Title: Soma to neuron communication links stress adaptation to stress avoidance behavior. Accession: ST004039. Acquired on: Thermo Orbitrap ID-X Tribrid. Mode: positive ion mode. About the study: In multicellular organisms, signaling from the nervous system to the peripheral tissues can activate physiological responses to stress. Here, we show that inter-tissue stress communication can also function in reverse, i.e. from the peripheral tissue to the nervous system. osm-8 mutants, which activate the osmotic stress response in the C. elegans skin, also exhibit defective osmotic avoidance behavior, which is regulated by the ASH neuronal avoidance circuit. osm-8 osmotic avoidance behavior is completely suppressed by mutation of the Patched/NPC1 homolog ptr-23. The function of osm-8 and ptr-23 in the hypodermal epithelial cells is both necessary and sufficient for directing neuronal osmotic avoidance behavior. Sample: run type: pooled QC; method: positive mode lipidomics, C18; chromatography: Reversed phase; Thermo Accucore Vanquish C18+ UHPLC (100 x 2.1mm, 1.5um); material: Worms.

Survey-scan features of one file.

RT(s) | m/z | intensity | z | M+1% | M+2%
89 | 354.2849 | 3.0e5 | - | - | -
89 | 597.3015 | 1.4e5 | - | - | -
91 | 567.3637 | 9.8e5 | 1 | 39 | -
91 | 516.3080 | 8.1e5 | 1 | 30 | -
91 | 584.3062 | 4.8e5 | 1 | 38 | -
91 | 561.2304 | 3.8e5 | 1 | 30 | -
91 | 564.3378 | 2.3e5 | - | - | -
91 | 351.2433 | 2.3e5 | 3 | 75 | -
91 | 323.2216 | 2.0e5 | - | - | -
91 | 309.2787 | 1.6e5 | - | - | -
91 | 369.2268 | 1.5e5 | - | - | -
92 | 309.2423 | 4.4e5 | - | - | -
92 | 311.2580 | 3.3e5 | - | - | -
92 | 576.3691 | 2.9e5 | 2 | 79 | -
92 | 452.2769 | 2.0e5 | - | - | -
92 | 406.2797 | 1.8e5 | - | - | -
92 | 288.2896 | 1.5e5 | - | - | -
92 | 496.3024 | 1.5e5 | - | - | -
94 | 506.2570 | 2.3e5 | - | - | -
94 | 534.2885 | 2.2e5 | - | - | -
94 | 613.4058 | 2.1e5 | - | - | -
94 | 335.2579 | 1.9e5 | - | - | -
94 | 430.2797 | 1.6e5 | - | - | -
94 | 444.2587 | 1.5e5 | - | - | -
95 | 253.2161 | 2.5e5 | - | - | -
95 | 352.2329 | 2.3e5 | - | - | -
95 | 329.1959 | 1.5e5 | - | - | -
97 | 251.2005 | 7.7e5 | 1 | 17 | -
97 | 272.1492 | 1.9e5 | - | - | -
98 | 452.2489 | 2.6e5 | - | - | -
98 | 474.3060 | 2.1e5 | - | - | -
98 | 253.1437 | 1.7e5 | - | - | -
98 | 335.1894 | 1.4e5 | - | - | -
100 | 489.2094 | 1.4e6 | 1 | 30 | -
100 | 467.2274 | 9.8e5 | 1 | 27 | -
100 | 395.2062 | 9.8e5 | 1 | 25 | -
100 | 554.3321 | 8.4e5 | 1 | 32 | -
100 | 266.1499 | 4.3e5 | - | - | -
100 | 696.3870 | 4.2e5 | 1 | 39 | -
100 | 492.3077 | 2.6e5 | - | - | -
100 | 568.3479 | 2.6e5 | - | - | -
100 | 711.4062 | 2.5e5 | - | - | -
100 | 587.3322 | 2.5e5 | 1 | 47 | -
100 | 396.2226 | 1.6e5 | - | - | -
100 | 346.1859 | 1.6e5 | - | - | -
100 | 390.2849 | 1.5e5 | - | - | -
101 | 452.3217 | 5.2e5 | 1 | 30 | -
101 | 525.2804 | 4.5e5 | 1 | 42 | -
101 | 510.2696 | 4.4e5 | - | - | -
101 | 559.3006 | 3.2e5 | 1 | 37 | -
101 | 263.0848 | 1.9e5 | - | - | -
101 | 321.2787 | 1.8e5 | - | - | -
101 | 505.1834 | 1.6e5 | - | - | -
101 | 526.3004 | 1.6e5 | - | - | -
101 | 305.2474 | 1.6e5 | - | - | -
101 | 480.2801 | 1.5e5 | - | - | -
103 | 318.1910 | 8.8e5 | - | - | -
103 | 857.4638 | 3.6e5 | 1 | 45 | -
103 | 302.1961 | 3.2e5 | - | - | -
103 | 374.2173 | 2.6e5 | - | - | -
103 | 414.2266 | 2.1e5 | - | - | -
103 | 454.2646 | 1.7e5 | - | - | -
104 | 384.3107 | 1.3e6 | 1 | 28 | -
104 | 388.2416 | 5.2e5 | 1 | 28 | -
104 | 392.2642 | 2.6e5 | - | - | -
104 | 294.2063 | 2.0e5 | - | - | -
104 | 442.2581 | 2.0e5 | - | - | -
104 | 251.1281 | 1.9e5 | - | - | -
104 | 255.2318 | 1.5e5 | - | - | -
104 | 491.2871 | 1.5e5 | - | - | -
106 | 446.3263 | 1.6e6 | 1 | 33 | -
106 | 298.3467 | 4.2e5 | - | - | -
106 | 384.3471 | 2.4e5 | - | - | -
106 | 367.3206 | 2.3e5 | - | - | -
106 | 516.2427 | 1.7e5 | - | - | -
106 | 345.1907 | 1.5e5 | - | - | -
106 | 269.1386 | 1.4e5 | - | - | -
107 | 433.1774 | 1.1e6 | 1 | 24 | 32
107 | 564.3059 | 1.1e6 | 1 | 29 | -
107 | 472.2903 | 8.5e5 | 1 | 24 | -
107 | 478.2354 | 8.4e5 | 1 | 32 | 32
107 | 256.2270 | 8.3e5 | 1 | 18 | -
107 | 450.2041 | 4.3e5 | 1 | 33 | 43
107 | 491.2307 | 2.8e5 | - | - | -
107 | 311.1462 | 1.6e5 | - | - | -
107 | 466.2646 | 1.5e5 | - | - | -
107 | 422.2383 | 1.4e5 | - | - | -
109 | 503.3245 | 1.1e6 | 1 | 26 | 38
109 | 267.2318 | 7.0e5 | 1 | 20 | -
109 | 904.5499 | 2.0e5 | - | - | -
109 | 323.1463 | 1.6e5 | - | - | -
110 | 480.3082 | 1.1e6 | 1 | 22 | -
110 | 323.2580 | 8.6e5 | 1 | 24 | -
110 | 372.3107 | 3.7e5 | - | - | -
110 | 274.2740 | 2.8e5 | - | - | -
110 | 342.3002 | 2.3e5 | - | - | -
110 | 522.2591 | 2.2e5 | - | - | -
110 | 352.1965 | 1.5e5 | - | - | -
112 | 325.2736 | 3.8e5 | - | - | -
112 | 422.3263 | 2.9e5 | 1 | 36 | -
112 | 348.2016 | 2.8e5 | - | - | -
112 | 404.2277 | 2.4e5 | - | - | -
112 | 340.2845 | 2.0e5 | - | - | -
112 | 281.2474 | 2.0e5 | - | - | -
112 | 528.4104 | 1.7e5 | - | - | -
112 | 332.1703 | 1.4e5 | - | - | -
113 | 640.3608 | 1.1e6 | 1 | 40 | 7
113 | 561.3638 | 1.1e6 | 2 | 59 | -
113 | 336.2016 | 4.3e5 | - | - | -
113 | 1121.7208 | 4.1e5 | 1 | 73 | -
113 | 440.3580 | 2.9e5 | - | - | -
113 | 322.1859 | 2.8e5 | - | - | -
113 | 374.3264 | 2.7e5 | - | - | -
113 | 430.9606 | 2.1e5 | 3 | 77 | -
113 | 374.5784 | 1.8e5 | 3 | 66 | -
115 | 645.9372 | 4.2e5 | 2 | 77 | -
115 | 484.3842 | 2.3e5 | - | - | -
115 | 530.3233 | 1.4e5 | - | - | -
116 | 378.2121 | 1.2e6 | - | - | -
116 | 286.2740 | 7.0e5 | 1 | 19 | -
116 | 357.2146 | 6.9e5 | 2 | 51 | -
116 | 268.2634 | 6.6e5 | - | - | -
116 | 735.4037 | 5.7e5 | 1 | 33 | -
116 | 396.3318 | 2.9e5 | - | - | -
116 | 540.3060 | 2.3e5 | - | - | -
116 | 294.2427 | 2.3e5 | - | - | -
116 | 355.2842 | 1.9e5 | - | - | -
116 | 742.4764 | 1.7e5 | - | - | -
118 | 476.2768 | 5.2e5 | 1 | 31 | -
118 | 335.2791 | 2.8e5 | - | - | -
118 | 438.2611 | 1.9e5 | - | - | -
119 | 567.3638 | 9.1e5 | 1 | 39 | -
119 | 328.2036 | 2.6e5 | - | - | -
119 | 464.2767 | 2.0e5 | - | - | -
119 | 598.8839 | 1.9e5 | - | - | -
121 | 468.3083 | 1.3e6 | 1 | 24 | -
121 | 267.1719 | 1.0e6 | 1 | 13 | -
121 | 269.2474 | 4.2e5 | 1 | 25 | -
121 | 352.3057 | 2.4e5 | - | - | -
121 | 528.2717 | 2.2e5 | - | - | -
121 | 286.1567 | 2.0e5 | - | - | -
122 | 506.3234 | 5.7e5 | 1 | 24 | -
122 | 291.2529 | 4.8e5 | 1 | 19 | -
122 | 308.2795 | 1.7e5 | - | - | -
124 | 334.1779 | 5.5e5 | - | - | -
124 | 398.3264 | 4.5e5 | 1 | 26 | -
124 | 616.3605 | 2.5e5 | 1 | 43 | -
124 | 336.1749 | 2.1e5 | - | - | -
124 | 922.5067 | 2.1e5 | - | - | -
126 | 448.3420 | 3.3e5 | 1 | 27 | -
126 | 377.1270 | 2.0e5 | - | - | -
126 | 349.2411 | 1.9e5 | - | - | -
127 | 426.2616 | 5.4e5 | 1 | 19 | -
127 | 682.3714 | 4.4e5 | 1 | 33 | -
127 | 666.3767 | 2.7e5 | 1 | 44 | -
127 | 798.3904 | 1.6e5 | - | - | -
129 | 668.3925 | 2.3e5 | - | - | -
129 | 292.2245 | 1.7e5 | - | - | -
129 | 326.2689 | 1.6e5 | - | - | -
130 | 317.1149 | 1.2e6 | 1 | 19 | 9
130 | 579.2927 | 9.7e5 | 1 | 33 | -
130 | 399.2504 | 9.0e5 | 1 | 22 | -
130 | 452.2770 | 4.1e5 | - | - | -
130 | 395.0998 | 4.0e5 | - | - | -
130 | 270.2790 | 2.2e5 | - | - | -
130 | 698.4028 | 1.8e5 | 1 | 41 | -
130 | 397.0951 | 1.7e5 | - | - | -
132 | 324.2168 | 1.7e6 | 1 | 19 | -
132 | 332.3311 | 6.9e5 | 1 | 21 | -
132 | 386.3264 | 5.0e5 | 1 | 24 | -
132 | 279.1497 | 1.9e5 | - | - | -
132 | 605.3898 | 1.7e5 | 2 | 88 | -
133 | 258.2427 | 6.2e5 | 1 | 18 | -
133 | 586.4525 | 2.1e5 | - | - | -
135 | 566.3213 | 2.7e5 | - | - | -
135 | 739.9715 | 1.5e5 | 2 | 74 | -
135 | 314.2689 | 1.5e5 | - | - | -
136 | 692.3922 | 4.4e5 | 1 | 36 | -
136 | 391.3205 | 2.4e5 | - | - | -
136 | 301.1645 | 2.0e5 | - | - | -
136 | 271.1540 | 1.8e5 | - | - | -
136 | 812.4211 | 1.8e5 | - | - | -
136 | 478.2644 | 1.5e5 | - | - | -
138 | 295.2631 | 4.2e5 | - | - | -
138 | 542.4262 | 3.0e5 | 1 | 30 | -
138 | 320.2584 | 2.5e5 | - | - | -
139 | 440.2771 | 7.3e5 | 1 | 19 | -
139 | 642.3768 | 4.7e5 | 1 | 37 | -
139 | 498.4000 | 3.3e5 | 1 | 32 | -
139 | 598.3822 | 2.7e5 | - | - | -
139 | 351.2528 | 2.3e5 | - | - | -
139 | 906.5122 | 1.8e5 | - | - | -
139 | 636.3866 | 1.6e5 | - | - | -
139 | 319.1945 | 1.5e5 | - | - | -
141 | 424.3421 | 8.8e5 | 1 | 27 | -
141 | 300.3260 | 2.9e5 | - | - | -
141 | 300.1805 | 2.2e5 | - | - | -
142 | 502.2926 | 1.2e6 | 1 | 28 | -
142 | 706.4078 | 7.5e5 | 1 | 42 | 14
144 | 682.4077 | 4.4e5 | 1 | 39 | -
144 | 454.3737 | 4.2e5 | 1 | 22 | -
144 | 410.3476 | 4.0e5 | 1 | 25 | -
144 | 504.3064 | 3.1e5 | - | - | -
144 | 351.2893 | 2.6e5 | - | - | -
147 | 337.2737 | 3.7e5 | - | - | -
147 | 513.8090 | 3.3e5 | 2 | 74 | -
147 | 366.3213 | 2.8e5 | - | - | -
147 | 655.8999 | 2.8e5 | - | - | -
147 | 674.4022 | 2.5e5 | 1 | 40 | -
148 | 296.2583 | 7.7e5 | 1 | 20 | -
148 | 305.2686 | 7.7e5 | 1 | 19 | -
148 | 272.2947 | 6.5e5 | 1 | 19 | -
148 | 349.2948 | 3.5e5 | - | - | -
148 | 500.2751 | 3.5e5 | - | - | -
148 | 476.3117 | 1.9e5 | - | - | -
148 | 350.3264 | 1.8e5 | - | - | -
148 | 520.3122 | 1.5e5 | - | - | -
148 | 581.3792 | 1.5e5 | - | - | -
150 | 542.3216 | 6.5e5 | 1 | 29 | -
151 | 440.2770 | 1.2e6 | - | - | -
151 | 258.2215 | 2.9e5 | - | - | -
151 | 327.2504 | 2.1e5 | - | - | -
151 | 756.4443 | 1.5e5 | - | - | -
153 | 580.3601 | 4.5e5 | 1 | 35 | -
153 | 322.2951 | 2.3e5 | - | - | -
153 | 502.2739 | 2.1e5 | - | - | -
153 | 678.4783 | 2.0e5 | - | - | -
153 | 600.4681 | 2.0e5 | - | - | -
153 | 684.3865 | 1.5e5 | - | - | -
154 | 842.4531 | 2.1e5 | - | - | -
156 | 372.3471 | 3.6e5 | 1 | 30 | -
156 | 655.3981 | 3.1e5 | - | - | -
156 | 622.3708 | 3.1e5 | 1 | 38 | -
156 | 634.4523 | 2.6e5 | - | - | -
156 | 390.2122 | 2.1e5 | - | - | -
156 | 367.1726 | 1.6e5 | - | - | -
156 | 261.2423 | 1.5e5 | - | - | -
158 | 432.2955 | 3.2e5 | - | - | -
158 | 369.1884 | 1.7e5 | - | - | -
159 | 512.4155 | 3.3e5 | - | - | -
159 | 258.2791 | 3.0e5 | - | - | -
159 | 590.4262 | 2.6e5 | - | - | -
161 | 618.3762 | 7.5e5 | 1 | 36 | -
161 | 326.3781 | 4.5e5 | - | - | -
161 | 448.2904 | 3.7e5 | - | - | -
161 | 556.4418 | 2.8e5 | - | - | -
161 | 403.2325 | 2.2e5 | - | - | -
161 | 450.3575 | 2.1e5 | - | - | -
161 | 492.2802 | 2.0e5 | - | - | -
161 | 290.1961 | 2.0e5 | - | - | -
161 | 330.1911 | 1.9e5 | - | - | -
161 | 327.1412 | 1.5e5 | - | - | -
162 | 362.2172 | 9.6e5 | - | - | -
162 | 506.2868 | 5.9e5 | 1 | 32 | -
162 | 1334.8941 | 3.0e5 | 1 | 79 | 41
162 | 329.1569 | 1.9e5 | - | - | -
162 | 341.1569 | 1.8e5 | - | - | -
162 | 397.1832 | 1.7e5 | - | - | -
162 | 694.4076 | 1.6e5 | 1 | 45 | -
162 | 284.3310 | 1.5e5 | - | - | -
162 | 376.2691 | 1.5e5 | - | - | -
162 | 339.1413 | 1.4e5 | - | - | -
164 | 667.9504 | 1.4e6 | 2 | 87 | -
164 | 306.2403 | 4.9e5 | - | - | -
164 | 445.6359 | 4.7e5 | 3 | 101 | -
164 | 468.3892 | 3.2e5 | 1 | 27 | -
164 | 564.2950 | 2.9e5 | - | - | -
164 | 546.3998 | 2.9e5 | 1 | 35 | -
164 | 592.3268 | 2.3e5 | - | - | -
164 | 383.1676 | 1.6e5 | - | - | -
165 | 1165.7468 | 1.1e6 | 1 | 69 | -
165 | 346.2740 | 6.1e5 | - | - | -
165 | 662.4027 | 3.7e5 | - | - | -
165 | 571.3265 | 2.1e5 | - | - | -
165 | 700.4183 | 2.0e5 | 1 | 36 | -
165 | 368.2561 | 1.9e5 | - | - | -
165 | 389.5882 | 1.8e5 | - | - | -
165 | 515.3837 | 1.5e5 | - | - | -
167 | 502.3737 | 2.9e5 | 1 | 32 | -
168 | 325.2736 | 4.3e5 | - | - | -
168 | 488.2745 | 2.0e5 | - | - | -
168 | 458.3474 | 2.0e5 | - | - | -
168 | 764.4334 | 1.5e5 | - | - | -
170 | 504.3081 | 1.5e6 | 1 | 31 | -
171 | 530.3215 | 1.3e6 | 1 | 33 | -
171 | 594.3762 | 3.0e5 | - | - | -
171 | 568.3368 | 2.8e5 | - | - | -
171 | 645.3961 | 2.6e5 | - | - | -
171 | 385.2217 | 1.4e5 | - | - | -
173 | 786.5028 | 6.4e5 | 1 | 35 | 29
173 | 660.3869 | 2.6e5 | - | - | -
173 | 592.3599 | 2.6e5 | 1 | 43 | -
173 | 363.3104 | 2.6e5 | - | - | -
173 | 380.3370 | 2.4e5 | - | - | -
173 | 393.7550 | 1.9e5 | 2 | 44 | -
173 | 608.3927 | 1.8e5 | - | - | -
173 | 327.3369 | 1.8e5 | - | - | -
173 | 732.4231 | 1.5e5 | - | - | -
174 | 400.3420 | 1.0e6 | 1 | 20 | -
174 | 424.3632 | 3.4e5 | - | - | -
174 | 307.2631 | 3.0e5 | - | - | -
174 | 358.2951 | 1.4e5 | - | - | -
176 | 309.2787 | 6.7e5 | - | - | -
176 | 272.2583 | 4.4e5 | - | - | -
176 | 570.8247 | 4.2e5 | - | - | -
176 | 708.4237 | 2.9e5 | 1 | 49 | 57
176 | 506.2961 | 1.7e5 | - | - | -
176 | 534.3274 | 1.4e5 | - | - | -
177 | 402.3576 | 1.6e6 | 1 | 29 | -
177 | 322.2740 | 9.1e5 | 1 | 26 | -
177 | 694.4287 | 3.9e5 | 1 | 29 | -
177 | 332.2067 | 3.0e5 | - | - | -
177 | 610.3709 | 2.1e5 | - | - | -
177 | 376.1965 | 1.9e5 | - | - | -
177 | 457.3997 | 1.9e5 | - | - | -
179 | 636.3867 | 7.0e5 | 1 | 41 | -
179 | 670.4078 | 3.0e5 | 1 | 43 | -
179 | 423.2197 | 2.7e5 | - | - | -
179 | 362.2537 | 1.5e5 | - | - | -
180 | 615.3461 | 6.4e5 | 1 | 35 | -
180 | 644.3925 | 6.1e5 | - | - | -
180 | 492.3243 | 5.0e5 | - | - | -
180 | 746.4394 | 2.7e5 | 1 | 53 | -
180 | 475.2972 | 2.1e5 | - | - | -
182 | 606.3763 | 1.3e6 | 1 | 36 | -
182 | 319.2842 | 4.3e5 | 1 | 22 | -
182 | 579.2746 | 3.0e5 | 1 | 34 | -
182 | 464.2852 | 2.9e5 | - | - | -
182 | 732.4440 | 2.3e5 | - | - | -
182 | 363.2208 | 2.1e5 | - | - | -
182 | 378.2485 | 1.9e5 | - | - | -
182 | 534.3543 | 1.9e5 | - | - | -
182 | 269.1385 | 1.5e5 | - | - | -
183 | 703.4546 | 6.0e5 | - | - | -
183 | 557.2927 | 5.0e5 | 1 | 27 | -
183 | 408.2591 | 3.6e5 | - | - | -
183 | 468.9711 | 3.4e5 | - | - | -
183 | 304.1754 | 2.8e5 | - | - | -
185 | 668.9536 | 4.9e5 | - | - | -
185 | 494.2864 | 2.9e5 | - | - | -
185 | 275.2580 | 2.4e5 | - | - | -
185 | 580.3599 | 1.9e5 | - | - | -
185 | 527.4346 | 1.5e5 | - | - | -
185 | 916.5177 | 1.4e5 | - | - | -
186 | 370.3678 | 3.1e5 | - | - | -
186 | 525.3533 | 2.4e5 | 3 | 112 | -
186 | 518.3216 | 1.4e5 | - | - | -
188 | 1165.7466 | 1.5e6 | 1 | 72 | 29
188 | 389.2537 | 4.0e5 | 3 | 50 | -
188 | 787.5263 | 2.9e5 | 2 | 127 | -
188 | 469.3056 | 2.6e5 | - | - | -
188 | 270.2790 | 2.2e5 | - | - | -
188 | 297.1697 | 1.6e5 | - | - | -
188 | 381.1883 | 1.4e5 | - | - | -
189 | 676.4180 | 9.1e5 | 1 | 38 | -
189 | 702.9530 | 7.8e5 | 1 | 39 | -
189 | 632.3919 | 4.5e5 | 1 | 37 | -
189 | 283.1541 | 2.2e5 | - | - | -
189 | 600.4681 | 1.9e5 | - | - | -
189 | 1404.8992 | 1.8e5 | 1 | 72 | -
191 | 298.2739 | 1.5e6 | 1 | 18 | -
191 | 311.2944 | 4.5e5 | - | - | -
191 | 755.4685 | 2.6e5 | - | - | -
191 | 622.4081 | 1.9e5 | - | - | -
192 | 339.2891 | 1.6e6 | 1 | 22 | -
192 | 502.2903 | 7.6e5 | - | - | -
192 | 438.3787 | 7.1e5 | 1 | 25 | -
192 | 594.3761 | 4.0e5 | - | - | -
192 | 556.4418 | 2.7e5 | - | - | -
192 | 748.4555 | 1.8e5 | - | - | -
192 | 674.4021 | 1.6e5 | - | - | -
192 | 395.3993 | 1.6e5 | - | - | -
194 | 1008.7001 | 6.9e5 | 1 | 51 | -
194 | 684.4232 | 4.6e5 | 1 | 50 | -
194 | 1001.6565 | 3.9e5 | - | - | -
194 | 660.4233 | 3.8e5 | - | - | -
194 | 1018.5815 | 2.1e5 | 1 | 48 | -
194 | 443.3344 | 1.8e5 | - | - | -
194 | 575.3447 | 1.5e5 | - | - | -
194 | 873.5094 | 1.4e5 | - | - | -
196 | 896.4632 | 7.2e5 | 1 | 57 | -
196 | 608.3924 | 6.1e5 | 1 | 34 | -
196 | 512.4158 | 2.7e5 | - | - | -
196 | 522.3290 | 2.3e5 | - | - | -
196 | 744.4442 | 2.1e5 | - | - | -
196 | 522.3794 | 1.8e5 | - | - | -
197 | 544.3372 | 1.8e6 | 1 | 28 | -
197 | 1057.7909 | 1.3e6 | 1 | 47 | -
197 | 1050.7468 | 8.6e5 | 1 | 53 | -
197 | 587.4523 | 4.4e5 | - | - | -
197 | 567.3549 | 2.2e5 | - | - | -
197 | 696.4231 | 2.1e5 | 1 | 42 | -
197 | 734.4595 | 2.1e5 | 1 | 45 | -
199 | 394.3525 | 5.5e5 | - | - | -
199 | 758.4593 | 3.8e5 | 1 | 38 | -
199 | 550.3747 | 3.2e5 | - | - | -
199 | 316.3209 | 1.6e5 | - | - | -
199 | 925.5257 | 1.4e5 | - | - | -
200 | 414.3576 | 1.5e6 | 1 | 26 | -
200 | 786.5035 | 6.7e5 | 1 | 47 | 38
